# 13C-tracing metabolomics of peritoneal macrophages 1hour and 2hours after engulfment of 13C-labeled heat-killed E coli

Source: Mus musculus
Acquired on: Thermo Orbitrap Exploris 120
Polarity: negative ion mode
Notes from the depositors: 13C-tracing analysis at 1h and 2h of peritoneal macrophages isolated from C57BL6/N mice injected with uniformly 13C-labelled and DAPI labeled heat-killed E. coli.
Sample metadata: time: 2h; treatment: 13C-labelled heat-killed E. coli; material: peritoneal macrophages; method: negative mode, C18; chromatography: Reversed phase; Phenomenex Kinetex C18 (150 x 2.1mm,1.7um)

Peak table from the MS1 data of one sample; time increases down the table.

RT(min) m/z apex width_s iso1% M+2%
3.72 778.558 2.1e5 3 - -
3.72 817.950 2.0e5 2 114 -
3.72 72.993 2.0e5 4 - -
3.72 470.152 1.9e5 2 - -
3.72 145.051 1.8e5 4 - -
3.72 161.046 1.8e5 6 - -
3.72 825.948 1.7e5 2 120 -
3.72 207.106 1.7e5 5 - -
3.72 821.630 1.7e5 1 - -
3.72 353.032 1.7e5 4 - -
3.72 734.498 1.4e5 2 - -
3.72 203.092 1.2e5 3 - -
3.72 171.048 1.2e5 5 - -
3.72 802.560 1.1e5 2 - -
3.72 281.129 1.0e5 2 - -
3.72 308.099 9.6e4 2 - -
3.72 747.565 9.5e4 1 - -
3.72 210.931 9.0e4 3 - -
3.72 377.290 5.9e5 5 22 -
3.72 958.518 4.3e5 3 84 -
3.72 946.012 2.7e5 3 - -
3.72 263.950 2.7e5 3 - -
3.72 160.936 2.5e5 2 - -
3.72 96.922 2.1e5 4 - -
3.72 208.935 2.1e5 4 - -
3.72 173.082 2.1e5 3 - -
3.72 389.293 2.0e5 3 - -
3.72 152.884 1.7e5 3 - -
3.72 435.044 1.3e5 1 - -
3.72 851.480 1.2e5 2 - -
3.72 846.504 1.1e5 2 - -
3.72 844.489 1.0e5 2 - -
3.72 845.675 9.5e4 2 - -
3.72 392.317 9.1e4 7 - -
3.72 106.615 7.9e4 1 - -
3.72 281.249 7.2e4 6 - -
3.72 106.670 7.0e4 1 - -
3.73 449.294 2.8e5 5 - -
3.73 842.981 1.9e5 4 78 -
3.73 361.278 1.7e5 5 - -
3.73 239.094 1.5e5 6 - -
3.73 150.887 1.4e5 3 - -
3.73 201.077 9.4e4 4 - -
3.73 194.906 5.6e5 2 - -
3.73 187.098 3.6e5 3 - -
3.73 115.921 2.0e5 2 - -
3.73 411.170 1.9e5 7 - -
3.73 829.973 1.4e5 3 - -
3.73 765.913 1.3e5 2 74 -
3.73 789.612 9.7e4 3 - -
3.73 143.071 9.3e4 3 - -
3.73 835.973 8.7e4 1 - -
3.73 954.009 7.1e4 2 - -
3.73 100.934 3.6e5 2 - -
3.73 144.923 1.8e5 2 - -
3.73 265.947 9.2e4 3 - -
3.73 286.772 8.6e4 2 - -
3.73 361.011 6.9e4 2 - -
3.74 268.801 3.4e5 2 - -
3.74 945.510 2.5e5 3 54 -
3.74 966.515 1.5e5 2 91 -
3.74 255.822 1.2e5 1 - -
3.74 257.819 1.1e5 1 - -
3.74 138.971 7.9e4 1 - -
3.74 270.798 2.6e5 3 - -
3.74 122.072 2.1e5 3 - -
3.74 266.804 1.9e5 2 - -
3.74 102.957 1.4e5 4 - -
3.74 119.947 1.1e5 3 - -
3.74 326.760 1.0e5 2 - -
3.74 328.757 9.5e4 2 - -
3.74 284.775 7.7e4 2 - -
3.74 162.931 7.4e4 2 - -
3.74 223.020 6.6e4 1 - -
3.75 238.912 6.1e5 1 - -
3.75 290.903 4.2e5 1 - -
3.75 292.900 2.5e5 1 - -
3.75 343.995 2.0e5 2 - -
3.75 256.922 1.9e5 1 - -
3.75 156.991 1.8e5 2 - -
3.75 520.950 1.3e5 3 - -
3.75 228.125 1.1e5 2 - -
3.75 239.912 1.1e5 1 - -
3.75 210.842 1.0e5 2 - -
3.75 197.902 9.3e4 1 - -
3.75 208.845 8.6e4 3 - -
3.75 199.805 7.3e4 2 - -
3.75 214.922 2.6e5 3 - -
3.75 132.953 2.0e5 2 - -
3.75 216.919 1.2e5 3 - -
3.75 356.858 1.1e5 3 - -
3.75 514.962 9.4e4 2 - -
3.75 347.003 9.1e4 2 - -
3.75 215.129 8.4e4 3 - -
3.75 243.160 6.6e4 1 - -
3.76 171.103 1.6e5 6 - -
3.76 242.176 1.3e5 1 - -
3.76 125.899 1.0e5 9 - -
3.76 243.069 8.2e4 2 - -
3.76 272.794 7.8e4 5 - -
3.76 136.946 7.3e4 1 - -
3.76 399.948 7.2e4 2 - -
3.76 482.255 5.2e5 4 59 -
3.76 119.924 3.6e5 1 - -
3.76 100.968 3.4e5 2 - -
3.76 103.004 1.5e5 3 - -
3.76 404.208 1.4e5 1 - -
3.76 524.779 1.4e5 1 - -
3.76 260.874 1.3e5 2 - -
3.76 404.845 1.3e5 1 - -
3.76 481.247 1.1e5 3 77 -
3.76 292.818 1.1e5 1 - -
3.76 123.969 1.1e5 2 - -
3.76 120.923 9.8e4 1 - -
3.76 124.966 7.4e4 2 - -
3.76 352.774 6.8e4 1 - -
3.77 238.892 4.4e5 2 - -
3.77 123.902 4.1e5 6 - -
3.77 538.751 4.1e5 1 42 63
3.77 382.843 4.0e5 2 28 44
3.77 558.758 3.1e5 1 45 57
3.77 280.866 3.0e5 2 - -
3.77 240.077 2.5e5 15 - -
3.77 420.972 2.1e5 2 - -
3.77 236.817 2.1e5 3 - -
3.77 478.786 2.0e5 1 40 -
3.77 522.783 1.9e5 2 - -
3.77 125.900 1.6e5 4 - -
3.77 234.859 1.5e5 2 - -
3.77 235.820 1.3e5 5 - -
3.77 442.810 1.2e5 2 - -
3.77 236.856 1.1e5 2 - -
3.77 262.909 1.0e5 3 - -
3.77 422.802 9.8e4 1 - -
3.77 458.779 8.8e4 2 - -
3.77 85.008 8.7e4 1 - -
3.77 504.771 8.6e4 1 - -
3.77 294.815 7.9e4 2 - -
3.77 457.247 7.8e4 2 - -
3.77 342.828 6.9e4 1 - -
3.77 281.866 6.9e4 1 - -
3.77 100.969 6.8e4 4 - -
3.77 127.897 6.8e4 4 - -
3.77 584.745 6.6e4 1 - -
3.77 680.687 6.5e4 1 - -
3.77 299.099 6.6e5 15 10 -
3.77 234.820 5.2e5 4 - -
3.77 320.881 5.1e5 5 19 25
3.77 418.810 3.2e5 2 28 57
3.77 454.787 3.0e5 2 32 88
3.77 500.779 2.3e5 1 33 92
3.77 470.254 1.5e5 3 41 -
3.77 154.919 1.2e5 2 - -
3.77 174.954 1.0e5 2 - -
3.77 616.729 9.8e4 2 - -
3.77 99.972 9.1e4 4 - -
3.77 196.885 9.0e4 1 - -
3.77 378.796 8.7e4 1 - -
3.77 462.816 8.0e4 2 - -
3.77 596.723 7.8e4 2 - -
3.77 471.263 7.6e4 4 - -
3.77 540.367 7.5e4 4 - -
3.77 216.909 7.0e4 1 - -
3.77 114.936 5.1e5 7 - -
3.77 277.785 1.8e5 3 - -
3.77 278.784 1.5e5 3 - -
3.77 274.786 1.4e5 3 - -
3.77 181.940 1.3e5 4 - -
3.77 282.787 9.4e4 2 - -
3.77 202.890 9.3e4 2 - -
3.77 460.820 8.3e4 2 - -
3.77 614.733 8.0e4 3 - -
3.77 282.782 7.7e4 3 - -
3.77 471.764 7.5e4 2 - -
3.77 536.756 7.4e4 2 - -
3.78 277.874 6.6e5 5 7 32
3.78 392.824 4.3e5 4 28 50
3.78 258.918 3.6e5 4 - -
3.78 157.123 3.3e5 2 - -
3.78 96.976 3.2e5 4 - -
3.78 356.848 2.6e5 4 26 80
3.78 416.814 2.6e5 2 28 -
3.78 116.934 2.3e5 5 - -
3.78 280.785 2.1e5 3 - -
3.78 390.829 2.1e5 3 23 -
3.78 575.104 1.9e5 4 35 -
3.78 158.993 1.8e5 4 - -
3.78 298.879 1.6e5 2 - -
3.78 440.813 1.5e5 3 26 -
3.78 573.103 1.5e5 3 - -
3.78 572.104 1.5e5 3 - -
3.78 534.761 1.4e5 2 - -
3.78 532.764 1.3e5 2 - -
3.78 158.925 9.4e4 3 - -
3.78 144.977 8.7e4 5 - -
3.78 498.783 7.0e4 2 - -
3.78 396.817 6.6e4 3 - -
3.78 578.757 6.6e4 3 - -
3.78 176.949 4.9e5 6 - -
3.78 318.885 4.9e5 4 23 -
3.78 436.821 3.3e5 3 30 67
3.78 292.900 2.8e5 4 - -
3.78 378.852 2.5e5 3 32 81
3.78 256.922 1.8e5 4 - -
3.78 552.771 1.8e5 3 37 60
3.78 179.944 1.7e5 5 - -
3.78 550.775 1.4e5 3 32 -
3.78 239.911 1.3e5 2 - -
3.78 522.238 1.2e5 6 51 -
3.78 199.897 1.1e5 4 - -
3.78 294.896 1.0e5 3 - -
3.78 158.891 9.1e4 3 - -
3.78 279.786 7.9e4 4 - -
3.78 318.858 7.8e4 2 - -
3.78 182.937 7.7e4 2 - -
3.78 208.984 7.2e4 9 - -
3.78 274.888 6.5e4 3 - -
3.79 315.254 3.5e5 1 18 -
3.79 180.860 2.6e5 4 - -
3.79 177.860 1.8e5 3 - -
3.79 174.861 1.8e5 3 - -
3.79 156.997 1.5e5 4 - -
3.79 179.860 1.4e5 3 - -
3.79 164.889 1.3e5 3 - -
3.79 182.862 1.2e5 3 - -
3.79 569.105 1.1e5 4 39 70
3.79 161.890 9.9e4 3 - -
3.79 182.857 9.6e4 4 - -
3.79 176.859 9.5e4 1 - -
3.79 343.798 9.2e4 8 - -
3.79 518.791 7.1e4 4 - -
3.79 179.857 6.9e4 3 - -
3.79 160.893 4.8e5 15 - -
3.79 158.893 3.0e5 8 - -
3.79 171.139 2.4e5 2 - -
3.79 240.907 2.3e5 4 - -
3.79 178.859 2.2e5 2 - -
3.79 312.856 1.8e5 4 - -
3.79 88.988 1.8e5 6 - -
3.79 376.856 1.7e5 3 27 -
3.79 309.856 1.3e5 3 - -
3.79 310.855 1.3e5 4 - -
3.79 306.857 1.3e5 4 - -
3.79 260.914 1.2e5 4 - -
3.79 574.104 1.2e5 3 - -
3.79 254.927 1.2e5 4 - -
3.79 472.798 1.0e5 4 - -
3.79 577.106 8.6e4 3 - -
3.79 314.858 8.5e4 2 - -
3.79 177.949 7.2e4 4 - -
3.80 199.805 4.2e5 3 - -
3.80 290.903 3.7e5 4 - -
3.80 161.894 2.9e5 10 - -
3.80 316.890 1.6e5 6 - -
3.80 256.236 1.4e5 16 - -
3.80 237.916 1.2e5 3 - -
3.80 300.874 1.1e5 4 - -
3.80 464.882 7.9e4 8 - -
3.80 311.856 7.2e4 3 - -
3.80 238.870 4.7e5 44 - -
3.80 159.894 4.7e5 23 - -
3.80 156.895 3.9e5 20 - -
3.80 354.852 3.3e5 5 31 -
3.80 65.015 2.5e5 22 - -
3.80 257.819 1.6e5 4 - -
3.80 191.020 1.1e5 7 - -
3.80 185.155 9.2e4 4 - -
3.80 171.911 7.7e4 3 - -
3.80 308.855 7.4e4 4 - -
3.81 342.798 5.5e5 8 - -
3.81 255.822 1.8e5 4 - -
3.81 466.883 1.0e5 8 - -
3.81 269.212 8.3e4 3 - -
3.81 201.802 1.0e5 3 - -
3.81 228.991 9.8e4 18 - -
3.82 143.916 1.8e5 6 - -
3.82 184.986 9.0e4 7 - -
3.82 177.903 8.3e4 6 - -
3.82 199.170 1.1e5 3 - -
3.82 213.880 9.5e4 5 - -
3.83 96.970 5.6e5 11 - -
3.83 132.923 1.2e5 4 - -
3.83 632.173 7.5e4 3 54 -
3.84 94.981 4.1e5 13 - -
3.84 192.911 2.3e5 4 - -
3.84 150.890 2.1e5 6 - -
3.84 218.852 7.0e4 7 - -
3.84 152.887 6.7e4 6 - -
3.84 463.883 6.7e4 9 - -
3.84 294.831 5.9e5 6 28 -
3.84 196.895 1.4e5 5 - -
3.84 338.989 1.0e5 7 - -
3.85 217.854 2.5e5 9 - -
3.85 161.100 2.2e5 10 9 -
3.85 256.902 1.4e5 8 - -
3.85 214.859 1.2e5 9 - -
3.85 292.837 7.5e4 5 - -
3.85 372.862 7.0e4 5 - -
3.85 352.856 2.0e5 9 - -
3.85 176.895 8.8e4 18 - -
3.86 109.041 7.0e4 1 - -
3.86 78.959 1.4e5 9 - -
3.86 174.887 2.0e5 9 - -
3.88 176.936 1.4e5 8 - -
3.88 92.928 3.8e5 6 - -
3.88 227.202 9.4e4 14 24 -
3.89 256.846 2.4e5 9 - -
3.90 106.041 1.6e5 2 - -
3.90 196.869 8.3e4 11 - -
3.91 118.927 1.9e5 34 - -
3.91 176.884 8.2e4 12 - -
3.92 80.917 4.5e5 9 - -
3.93 158.893 1.9e5 2 - -
3.93 106.041 2.5e5 1 - -
3.94 274.879 1.7e5 17 - -
3.94 116.972 1.7e5 2 - -
3.94 339.003 1.7e5 11 23 -
3.94 74.962 7.3e4 17 - -
3.95 273.883 1.4e5 30 - -
3.95 220.914 7.3e4 27 - -
3.95 92.928 3.1e5 2 - -
3.95 222.937 9.2e4 12 - -
3.96 118.970 8.8e4 8 - -
3.96 192.911 2.8e5 22 - -
3.96 102.957 1.4e5 12 - -
3.96 181.009 7.8e4 12 - -
3.96 119.947 7.5e4 11 - -
3.97 158.893 2.1e5 3 - -
3.97 126.965 4.6e5 4 - -
3.97 99.006 2.4e5 11 - -
3.98 161.894 2.3e5 1 - -
3.98 84.991 1.3e5 11 - -
3.98 92.928 2.8e5 1 - -
3.99 156.921 7.6e4 30 - -
4.00 162.893 5.7e5 3 - -
4.02 114.934 2.7e5 4 - -
4.03 106.041 1.3e5 8 - -
4.04 162.893 6.0e5 2 - -
4.04 160.893 4.0e5 2 - -
4.04 161.894 2.5e5 5 - -
4.05 80.917 3.9e5 3 - -
4.05 195.906 6.2e5 2 - -
4.05 112.986 4.6e5 4 - -
4.07 162.893 6.4e5 2 - -
4.09 126.965 4.7e5 5 - -
4.09 78.919 3.8e5 4 - -
4.09 135.895 2.3e5 4 - -
4.11 126.965 4.6e5 3 - -
4.11 112.986 4.3e5 1 - -
4.11 83.025 2.1e5 7 - -
4.11 136.892 6.1e5 3 - -
4.12 161.894 2.7e5 3 - -
4.12 96.970 1.9e5 6 - -
4.13 141.017 5.9e5 1 - -
4.13 161.894 2.7e5 3 - -
4.13 114.934 2.2e5 2 - -
4.14 156.895 4.0e5 3 - -
4.14 84.991 1.1e5 5 - -
4.14 83.025 2.7e5 1 5 -
4.15 141.017 5.9e5 6 - -
4.15 195.906 5.2e5 2 - -
4.15 89.024 1.2e5 9 - -
4.15 68.014 1.1e5 6 - -
4.15 136.892 4.8e5 8 - -
4.15 117.929 4.5e5 5 - -
4.16 160.893 4.8e5 2 - -
4.17 112.986 5.0e5 6 - -
4.18 126.965 4.5e5 4 - -
4.18 80.917 4.0e5 9 - -
4.18 120.032 3.3e5 31 - -
4.18 78.919 3.9e5 12 - -
4.18 83.025 2.9e5 3 - -
4.19 195.906 4.7e5 3 - -
4.19 161.894 2.8e5 2 - -
4.20 84.991 1.0e5 2 - -
4.21 114.934 1.9e5 1 - -
4.21 101.024 1.2e5 11 - -
4.22 159.894 4.8e5 4 - -
4.22 96.970 1.6e5 12 - -
4.22 156.895 4.4e5 4 - -
4.23 114.934 1.9e5 2 - -
4.24 159.894 4.9e5 1 - -
4.24 160.893 5.1e5 5 - -
4.25 126.965 4.5e5 4 - -
4.26 141.017 4.6e5 5 - -
4.26 114.934 1.6e5 5 - -
4.27 161.894 2.9e5 2 - -
4.27 112.986 4.7e5 5 - -
4.28 83.025 3.2e5 6 - -
4.29 89.024 1.1e5 30 - -
4.30 80.917 4.1e5 4 - -
4.31 126.965 4.4e5 1 - -
4.31 195.906 4.3e5 6 - -
4.31 136.892 3.9e5 14 - -
4.32 141.017 4.2e5 1 - -
4.32 159.894 5.1e5 3 - -
4.33 160.893 5.5e5 7 - -
4.33 156.895 4.7e5 6 - -
4.33 234.872 4.2e5 59 - -
4.33 161.894 3.2e5 33 - -
